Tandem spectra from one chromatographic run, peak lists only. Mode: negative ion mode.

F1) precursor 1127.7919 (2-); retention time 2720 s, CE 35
# m/z, Height [%]
563.243, 100

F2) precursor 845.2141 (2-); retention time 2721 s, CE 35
# m/z, Height [%]
563.241, 100
1126.425, 10
1127.068, 64

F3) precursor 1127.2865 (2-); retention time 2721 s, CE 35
# m/z, Height [%]
431.380, 16
540.376, 7
563.292, 100
897.502, 18
1083.534, 3

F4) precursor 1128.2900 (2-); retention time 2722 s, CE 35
# m/z, Height [%]
563.206, 100

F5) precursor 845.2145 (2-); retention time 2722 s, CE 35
# m/z, Height [%]
245.474, 2
337.383, 3
475.323, 4
476.400, 4
478.965, 2
563.296, 100
564.531, 3
667.810, 3
669.218, 4
682.453, 6
800.312, 59
801.410, 29
1126.854, 52

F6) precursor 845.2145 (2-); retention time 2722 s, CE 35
# m/z, Height [%]
563.246, 100
1126.886, 74

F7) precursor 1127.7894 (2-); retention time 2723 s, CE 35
# m/z, Height [%]
563.233, 100

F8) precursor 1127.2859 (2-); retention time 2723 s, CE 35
# m/z, Height [%]
563.264, 100
831.314, 26
903.260, 19
1109.526, 26

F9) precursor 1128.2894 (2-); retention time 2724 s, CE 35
# m/z, Height [%]
563.233, 100

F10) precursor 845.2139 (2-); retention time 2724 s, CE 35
# m/z, Height [%]
307.109, 7
355.124, 13
447.310, 6
489.525, 7
505.373, 9
507.053, 8
651.372, 8
667.301, 26
724.673, 23
785.409, 11
800.176, 100
801.516, 40
826.671, 13
827.445, 10

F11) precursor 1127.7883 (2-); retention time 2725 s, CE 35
# m/z, Height [%]
563.211, 100

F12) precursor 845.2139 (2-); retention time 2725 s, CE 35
# m/z, Height [%]
563.219, 100
1126.897, 78

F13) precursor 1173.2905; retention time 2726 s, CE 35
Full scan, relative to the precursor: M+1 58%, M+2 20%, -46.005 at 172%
# m/z, Height [%]
566.310, 6
675.401, 11
903.407, 11
924.238, 25
941.869, 12
1118.000, 8
1153.545, 100
1154.500, 29

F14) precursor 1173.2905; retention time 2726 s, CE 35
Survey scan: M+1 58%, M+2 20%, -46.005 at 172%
# m/z, Height [%]
565.928, 100
1154.362, 44

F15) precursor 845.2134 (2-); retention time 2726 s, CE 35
# m/z, Height [%]
563.245, 100
564.356, 8
1126.924, 79
1127.988, 9

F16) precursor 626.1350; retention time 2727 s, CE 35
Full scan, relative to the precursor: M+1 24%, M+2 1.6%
# m/z, Height [%]
563.266, 100

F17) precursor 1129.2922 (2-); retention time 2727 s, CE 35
# m/z, Height [%]
563.173, 100
564.564, 43
565.449, 29
567.097, 10
891.223, 9

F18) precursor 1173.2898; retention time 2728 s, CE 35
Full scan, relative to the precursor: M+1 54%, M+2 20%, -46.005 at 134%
# m/z, Height [%]
609.082, 100
1074.768, 22
1153.589, 35

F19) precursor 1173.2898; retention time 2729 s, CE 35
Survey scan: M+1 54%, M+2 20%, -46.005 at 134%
# m/z, Height [%]
960.012, 30
1011.617, 40
1047.564, 40
1111.618, 100
1137.496, 11
1154.368, 74

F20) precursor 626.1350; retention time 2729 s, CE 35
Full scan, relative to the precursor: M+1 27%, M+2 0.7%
# m/z, Height [%]
563.220, 100

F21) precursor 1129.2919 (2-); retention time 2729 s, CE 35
# m/z, Height [%]
432.112, 3
563.228, 100
564.296, 92
565.290, 10
761.678, 2

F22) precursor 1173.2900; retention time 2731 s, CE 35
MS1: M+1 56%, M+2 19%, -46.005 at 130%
# m/z, Height [%]
565.387, 100
630.139, 18
860.464, 31
902.661, 6
1153.537, 43
1154.356, 30
1155.316, 17

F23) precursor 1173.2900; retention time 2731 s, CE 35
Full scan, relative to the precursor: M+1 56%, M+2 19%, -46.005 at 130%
# m/z, Height [%]
821.998, 100
1053.415, 58

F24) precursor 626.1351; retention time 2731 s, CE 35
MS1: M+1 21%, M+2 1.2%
# m/z, Height [%]
563.235, 100

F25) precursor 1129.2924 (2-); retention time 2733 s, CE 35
# m/z, Height [%]
563.278, 96
564.291, 100
565.260, 6
875.492, 2

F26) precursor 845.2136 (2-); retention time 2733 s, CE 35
# m/z, Height [%]
563.219, 100
564.272, 10
1126.922, 80
1127.980, 12

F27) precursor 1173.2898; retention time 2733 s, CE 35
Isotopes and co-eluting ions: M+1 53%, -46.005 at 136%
# m/z, Height [%]
607.621, 30
840.614, 100
1155.207, 75

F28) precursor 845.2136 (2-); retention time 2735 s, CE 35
# m/z, Height [%]
563.253, 100
564.226, 29
1126.381, 7
1126.995, 58
1127.964, 41

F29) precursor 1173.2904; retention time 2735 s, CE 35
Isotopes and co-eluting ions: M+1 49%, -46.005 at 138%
# m/z, Height [%]
683.740, 31
1131.600, 100
1156.246, 30

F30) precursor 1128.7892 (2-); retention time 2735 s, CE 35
# m/z, Height [%]
431.151, 2
563.231, 100
564.229, 92

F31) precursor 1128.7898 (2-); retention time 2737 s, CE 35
# m/z, Height [%]
563.214, 100
564.240, 78

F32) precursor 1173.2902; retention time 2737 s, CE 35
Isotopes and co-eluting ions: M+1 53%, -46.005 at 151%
# m/z, Height [%]
617.233, 41
983.573, 33
1153.061, 100
1155.594, 26

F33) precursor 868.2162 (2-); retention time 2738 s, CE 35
# m/z, Height [%]
529.398, 45
563.640, 26
564.330, 18
695.066, 22
706.606, 14
719.280, 21
781.389, 6
807.822, 28
850.575, 100
1040.891, 62
1152.365, 13
1170.968, 36
1172.545, 15

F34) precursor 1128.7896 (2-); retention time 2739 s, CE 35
# m/z, Height [%]
563.212, 100
564.229, 70

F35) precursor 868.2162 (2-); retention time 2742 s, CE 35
# m/z, Height [%]
311.052, 36
421.243, 27
457.330, 15
470.148, 13
585.500, 34
727.204, 27
738.374, 71
749.142, 16
794.806, 22
807.893, 78
823.286, 100
823.887, 33
849.523, 23
1172.369, 66

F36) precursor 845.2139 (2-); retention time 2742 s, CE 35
# m/z, Height [%]
563.254, 100
564.264, 55
565.272, 10
1127.031, 40
1127.951, 72
1129.030, 20

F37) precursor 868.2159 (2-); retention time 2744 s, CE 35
# m/z, Height [%]
563.374, 79
564.345, 35
705.322, 21
721.863, 21
780.400, 26
819.428, 33
845.804, 22
846.547, 21
849.275, 40
850.234, 62
1170.714, 26
1171.604, 73
1172.587, 100
1173.301, 78

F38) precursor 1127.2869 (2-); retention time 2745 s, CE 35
# m/z, Height [%]
431.145, 2
563.161, 100
563.808, 2
959.028, 6
965.540, 2

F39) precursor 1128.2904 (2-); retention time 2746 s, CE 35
# m/z, Height [%]
563.226, 100

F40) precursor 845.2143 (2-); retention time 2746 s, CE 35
# m/z, Height [%]
335.354, 16
337.323, 29
471.427, 14
489.282, 61
518.386, 15
563.277, 25
605.201, 50
677.346, 33
683.326, 16
757.084, 16
764.282, 18
826.498, 18
827.453, 100
1127.155, 34

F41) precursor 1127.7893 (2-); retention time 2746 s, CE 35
# m/z, Height [%]
563.226, 100

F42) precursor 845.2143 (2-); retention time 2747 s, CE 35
# m/z, Height [%]
563.321, 100
1126.222, 4
1126.895, 72

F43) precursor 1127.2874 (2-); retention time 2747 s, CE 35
# m/z, Height [%]
431.048, 3
563.381, 100
831.216, 11
903.192, 23

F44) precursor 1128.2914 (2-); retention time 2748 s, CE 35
# m/z, Height [%]
563.202, 100

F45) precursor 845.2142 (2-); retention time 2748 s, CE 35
# m/z, Height [%]
335.124, 14
353.045, 17
471.401, 15
477.367, 15
489.168, 27
563.201, 100
637.568, 14
677.165, 62
683.389, 37
721.459, 30
813.354, 18
822.514, 19
827.669, 15
1126.963, 77

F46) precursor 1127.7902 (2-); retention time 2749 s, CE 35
# m/z, Height [%]
563.192, 100

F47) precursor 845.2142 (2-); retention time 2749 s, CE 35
# m/z, Height [%]
563.249, 100
1126.878, 74

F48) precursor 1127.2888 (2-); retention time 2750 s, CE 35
# m/z, Height [%]
563.147, 100
635.547, 13
833.381, 12
951.648, 6

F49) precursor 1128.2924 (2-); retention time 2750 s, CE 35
# m/z, Height [%]
563.224, 100

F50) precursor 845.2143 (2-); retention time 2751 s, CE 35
# m/z, Height [%]
337.369, 9
353.197, 19
471.255, 13
489.294, 11
563.264, 100
677.311, 12
683.300, 28
781.631, 7
800.415, 10
801.396, 9
812.465, 7
827.027, 24
1126.282, 12
1127.004, 68

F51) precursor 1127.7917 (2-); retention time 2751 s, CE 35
# m/z, Height [%]
563.235, 100

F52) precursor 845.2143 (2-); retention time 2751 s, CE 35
# m/z, Height [%]
563.307, 100
677.310, 3
827.268, 5
1126.864, 75
1128.017, 3

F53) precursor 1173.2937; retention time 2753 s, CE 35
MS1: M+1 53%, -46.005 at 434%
# m/z, Height [%]
588.193, 18
609.449, 52
616.033, 40
812.323, 45
836.027, 28
842.865, 40
858.109, 12
1008.053, 53
1129.280, 98
1142.229, 24
1143.821, 18
1153.272, 100
1153.900, 32
1155.432, 59

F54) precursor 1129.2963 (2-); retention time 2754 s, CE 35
# m/z, Height [%]
563.228, 100
564.304, 87
565.299, 4
967.239, 2

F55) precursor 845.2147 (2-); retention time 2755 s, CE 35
# m/z, Height [%]
563.233, 100
564.198, 21
677.406, 2
785.319, 2
1126.884, 71
1128.002, 30

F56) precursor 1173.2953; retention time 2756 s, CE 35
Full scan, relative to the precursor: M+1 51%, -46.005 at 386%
# m/z, Height [%]
402.708, 46
415.293, 32
488.059, 71
609.245, 20
739.075, 79
755.968, 20
933.368, 33
990.243, 26
1050.359, 52
1067.348, 28
1128.896, 100
1143.161, 88
1150.709, 94
1153.129, 27

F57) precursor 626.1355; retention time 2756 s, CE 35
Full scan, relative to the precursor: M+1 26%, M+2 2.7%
# m/z, Height [%]
563.200, 100

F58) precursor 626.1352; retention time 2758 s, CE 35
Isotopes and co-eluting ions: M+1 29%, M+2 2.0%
# m/z, Height [%]
563.210, 100
607.229, 7

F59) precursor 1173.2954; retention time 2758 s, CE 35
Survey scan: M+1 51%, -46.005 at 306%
# m/z, Height [%]
839.078, 9
903.509, 26
987.567, 2
1010.684, 12
1052.196, 21
1053.492, 43
1093.356, 74
1129.410, 100
1155.683, 11

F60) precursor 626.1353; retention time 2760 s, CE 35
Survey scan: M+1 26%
# m/z, Height [%]
295.206, 8
331.321, 8
381.019, 5
399.243, 16
417.331, 15
445.285, 8
447.929, 8
463.344, 19
505.242, 9
537.317, 6
545.343, 9
563.333, 100
578.099, 6
607.256, 10

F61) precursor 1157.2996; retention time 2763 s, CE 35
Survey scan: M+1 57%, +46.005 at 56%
# m/z, Height [%]
521.433, 12
563.115, 88
593.200, 100
711.383, 27
862.513, 44
865.272, 13
961.302, 37
963.356, 15
980.538, 16
989.183, 20
1052.685, 14
1109.589, 70
1125.073, 13
1127.348, 10

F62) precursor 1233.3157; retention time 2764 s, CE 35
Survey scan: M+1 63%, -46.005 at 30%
# m/z, Height [%]
519.378, 14
539.379, 27
563.428, 23
693.099, 33
875.140, 100
1056.452, 44
1112.406, 31
1172.539, 13
1213.574, 32

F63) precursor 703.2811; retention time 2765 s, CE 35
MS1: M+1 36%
# m/z, Height [%]
233.217, 9
377.365, 6
395.278, 23
509.400, 30
527.353, 100
623.581, 3
641.440, 10
643.415, 8
659.259, 5
685.331, 58

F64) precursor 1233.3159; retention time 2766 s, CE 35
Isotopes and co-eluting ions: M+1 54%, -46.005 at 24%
# m/z, Height [%]
1071.298, 29
1212.890, 100
1214.221, 22

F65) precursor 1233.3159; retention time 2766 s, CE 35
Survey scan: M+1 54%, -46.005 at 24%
# m/z, Height [%]
539.342, 34
640.013, 58
743.122, 32
939.126, 24
939.905, 37
1012.339, 36
1071.981, 39
1147.057, 19
1190.208, 100

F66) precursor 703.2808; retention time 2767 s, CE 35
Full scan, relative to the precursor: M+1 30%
# m/z, Height [%]
233.214, 7
377.245, 6
395.310, 27
509.431, 32
527.363, 100
571.313, 3
623.500, 3
641.314, 10
643.286, 7
685.444, 55

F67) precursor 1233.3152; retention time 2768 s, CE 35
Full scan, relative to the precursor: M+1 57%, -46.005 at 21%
# m/z, Height [%]
594.243, 56
631.401, 69
639.593, 73
647.157, 69
921.410, 24
933.202, 36
939.353, 14
1212.150, 100

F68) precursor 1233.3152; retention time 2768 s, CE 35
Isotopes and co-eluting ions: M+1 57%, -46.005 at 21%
# m/z, Height [%]
519.391, 25
542.728, 23
884.943, 16
940.336, 100
1214.564, 37
1216.520, 36

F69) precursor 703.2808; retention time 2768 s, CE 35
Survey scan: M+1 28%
# m/z, Height [%]
233.242, 6
377.246, 7
395.377, 27
509.273, 30
527.385, 100
623.476, 3
641.374, 11
643.334, 7
685.321, 58

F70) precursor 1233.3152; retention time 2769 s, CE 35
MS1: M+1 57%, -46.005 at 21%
# m/z, Height [%]
383.017, 28
555.475, 14
641.244, 46
795.340, 42
843.877, 30
902.288, 70
934.303, 41
935.033, 23
1105.427, 100
1149.485, 38
1187.458, 87
1190.785, 17

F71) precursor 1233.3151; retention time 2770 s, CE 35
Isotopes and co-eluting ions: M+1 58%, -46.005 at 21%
# m/z, Height [%]
449.345, 58
519.221, 18
733.390, 60
800.318, 30
962.078, 93
972.770, 71
989.612, 100
1213.422, 67
1214.423, 21

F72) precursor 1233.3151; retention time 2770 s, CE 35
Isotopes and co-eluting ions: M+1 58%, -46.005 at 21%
# m/z, Height [%]
647.441, 8
696.918, 9
700.305, 9
704.587, 20
893.618, 14
951.635, 16
1073.720, 9
1103.603, 26
1135.832, 100
1190.093, 47
1191.642, 16
1213.945, 53
1215.387, 28
1217.832, 47

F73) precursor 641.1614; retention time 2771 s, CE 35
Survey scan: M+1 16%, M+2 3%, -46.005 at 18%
# m/z, Height [%]
311.267, 58
329.152, 30
399.136, 54
416.810, 49
425.298, 32
429.294, 43
431.248, 33
461.238, 31
481.387, 26
579.086, 27
595.367, 63
597.304, 100
621.411, 26
623.320, 78

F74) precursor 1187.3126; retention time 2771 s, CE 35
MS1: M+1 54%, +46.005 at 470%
# m/z, Height [%]
593.323, 100
759.213, 21
846.325, 30
885.580, 8
891.024, 15
892.355, 10
893.212, 11
902.421, 4
1020.728, 20
1024.480, 4
1025.236, 3
1068.476, 6

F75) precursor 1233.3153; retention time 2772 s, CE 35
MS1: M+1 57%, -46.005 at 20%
# m/z, Height [%]
487.417, 25
507.418, 16
627.305, 19
641.065, 33
661.034, 15
686.290, 20
693.374, 24
717.090, 100
772.902, 19
937.666, 14
1028.638, 24
1158.951, 20
1191.345, 13
1217.565, 42

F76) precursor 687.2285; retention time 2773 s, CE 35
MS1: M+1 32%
# m/z, Height [%]
296.127, 2
311.084, 100
327.272, 4
507.300, 76
525.236, 2
657.408, 4

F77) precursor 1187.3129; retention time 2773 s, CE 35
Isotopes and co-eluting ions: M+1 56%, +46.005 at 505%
# m/z, Height [%]
447.268, 47
498.484, 58
592.954, 100
658.484, 19
892.484, 26
893.399, 29
947.572, 26
1034.495, 72
1168.631, 79

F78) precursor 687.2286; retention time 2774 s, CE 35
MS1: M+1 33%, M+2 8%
# m/z, Height [%]
311.126, 100
327.151, 3
507.282, 65
657.212, 2

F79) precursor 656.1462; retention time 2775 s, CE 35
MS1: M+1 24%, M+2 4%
# m/z, Height [%]
430.282, 7
439.014, 6
447.288, 19
448.117, 13
449.179, 5
458.440, 6
459.232, 5
489.695, 9
493.462, 9
593.279, 100
607.446, 4
612.520, 6
624.053, 6
640.019, 8

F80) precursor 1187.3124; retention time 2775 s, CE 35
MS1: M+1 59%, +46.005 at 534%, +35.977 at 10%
# m/z, Height [%]
580.278, 36
593.244, 55
635.413, 35
739.398, 54
755.280, 26
787.058, 43
822.076, 30
849.489, 14
850.106, 44
887.669, 94
958.513, 100
994.930, 19
1011.606, 33

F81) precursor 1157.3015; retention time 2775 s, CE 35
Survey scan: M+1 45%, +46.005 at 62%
# m/z, Height [%]
489.056, 23
548.142, 39
549.009, 81
659.076, 64
743.225, 23
856.887, 36
887.252, 57
995.293, 82
1097.902, 18
1109.470, 38
1112.428, 45
1113.404, 100
1114.010, 52
1139.177, 30

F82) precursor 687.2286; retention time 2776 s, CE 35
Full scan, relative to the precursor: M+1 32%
# m/z, Height [%]
311.116, 100
327.236, 4
507.204, 74
657.293, 4

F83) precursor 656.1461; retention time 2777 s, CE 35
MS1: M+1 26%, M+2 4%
# m/z, Height [%]
279.875, 8
295.246, 23
313.180, 11
429.446, 16
444.806, 8
447.248, 64
448.331, 20
480.720, 8
494.346, 8
569.359, 8
581.895, 38
593.274, 100
637.479, 8
638.435, 17

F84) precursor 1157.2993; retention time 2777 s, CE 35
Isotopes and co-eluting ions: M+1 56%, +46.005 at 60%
# m/z, Height [%]
563.389, 100
569.771, 38
610.305, 9
672.248, 16
847.791, 10
873.447, 17
961.604, 31
979.413, 8
1041.329, 50
1095.262, 18
1109.539, 20
1113.771, 27
1138.444, 75
1139.565, 71

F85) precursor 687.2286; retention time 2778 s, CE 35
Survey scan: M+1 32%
# m/z, Height [%]
311.102, 100
312.125, 51
327.151, 3
328.172, 4
507.249, 44
508.251, 62
657.563, 2
658.330, 3

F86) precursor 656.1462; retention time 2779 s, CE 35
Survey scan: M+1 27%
# m/z, Height [%]
280.278, 10
295.179, 28
296.303, 9
310.987, 12
325.304, 35
326.194, 19
401.263, 13
447.217, 28
448.660, 9
494.521, 22
560.186, 7
576.899, 11
593.375, 100
637.475, 12

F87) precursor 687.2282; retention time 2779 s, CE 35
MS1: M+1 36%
# m/z, Height [%]
311.069, 100
312.125, 28
327.136, 3
507.231, 50
508.237, 33
515.231, 5
525.274, 2

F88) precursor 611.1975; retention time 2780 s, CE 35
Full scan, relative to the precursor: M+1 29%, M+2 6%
# m/z, Height [%]
413.219, 100
431.199, 31
439.272, 11
457.313, 49
473.313, 2
566.681, 2
593.324, 3

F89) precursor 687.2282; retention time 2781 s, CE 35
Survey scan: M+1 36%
# m/z, Height [%]
311.133, 100
312.140, 25
327.243, 2
507.228, 59
508.228, 32

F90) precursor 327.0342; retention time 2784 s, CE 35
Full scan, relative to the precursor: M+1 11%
# m/z, Height [%]
245.102, 100

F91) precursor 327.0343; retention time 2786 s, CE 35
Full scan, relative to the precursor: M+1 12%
# m/z, Height [%]
245.090, 100

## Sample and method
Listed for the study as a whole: Petroselinum crispum, blank sample
Instrument: LTQ-FT (Thermo Fisher Scientific)
Sample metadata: cultivar: Paramount; tissue: root; treatment: cultivation shelf grown, 34S labeled; organism: Petroselinum crispum
Study: LC-MS analysis of parsley
